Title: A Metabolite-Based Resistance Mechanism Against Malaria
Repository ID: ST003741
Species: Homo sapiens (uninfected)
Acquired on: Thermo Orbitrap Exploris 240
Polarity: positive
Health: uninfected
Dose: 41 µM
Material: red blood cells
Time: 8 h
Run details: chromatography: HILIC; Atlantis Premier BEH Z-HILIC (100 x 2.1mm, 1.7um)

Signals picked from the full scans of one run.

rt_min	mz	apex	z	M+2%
0.76	363.3099	1.1e5	-	-
0.76	463.3426	1.1e5	-	-
0.76	426.3055	1.1e5	-	-
0.76	532.3834	1.1e5	-	-
0.76	482.3679	1.1e5	-	-
0.76	505.8905	1.0e5	-	-
0.76	322.2947	1.0e5	-	-
0.76	546.3735	9.8e4	-	-
0.76	267.1716	9.0e4	-	-
0.76	557.4119	8.7e4	-	-
0.76	414.2842	8.5e4	-	-
0.76	716.5501	8.2e4	-	-
0.76	356.2790	6.2e4	-	-
0.78	441.2069	5.2e5	1	-
0.78	457.2374	4.9e5	-	-
0.78	594.3111	4.7e5	1	-
0.78	500.3783	4.7e5	1	-
0.78	397.2003	4.7e5	1	-
0.78	485.2686	4.6e5	-	-
0.78	135.0778	4.0e5	-	-
0.78	295.1171	4.0e5	-	-
0.78	479.1628	3.7e5	1	-
0.78	471.2189	3.2e5	-	-
0.78	458.2523	2.9e5	-	-
0.78	514.3151	2.9e5	1	-
0.78	599.2662	2.9e5	-	-
0.78	464.2482	2.6e5	-	-
0.78	308.2792	2.5e5	-	-
0.78	480.3341	2.3e5	2	-
0.78	502.3471	2.2e5	-	-
0.78	378.2115	2.0e5	-	-
0.78	487.1930	1.9e5	-	-
0.78	673.2837	1.8e5	-	-
0.78	564.3003	1.8e5	-	-
0.78	558.4200	1.7e5	-	-
0.78	293.1743	1.7e5	-	-
0.78	592.2951	1.6e5	-	-
0.78	115.0680	1.6e5	-	-
0.78	476.2443	1.4e5	-	-
0.78	506.2586	1.4e5	-	-
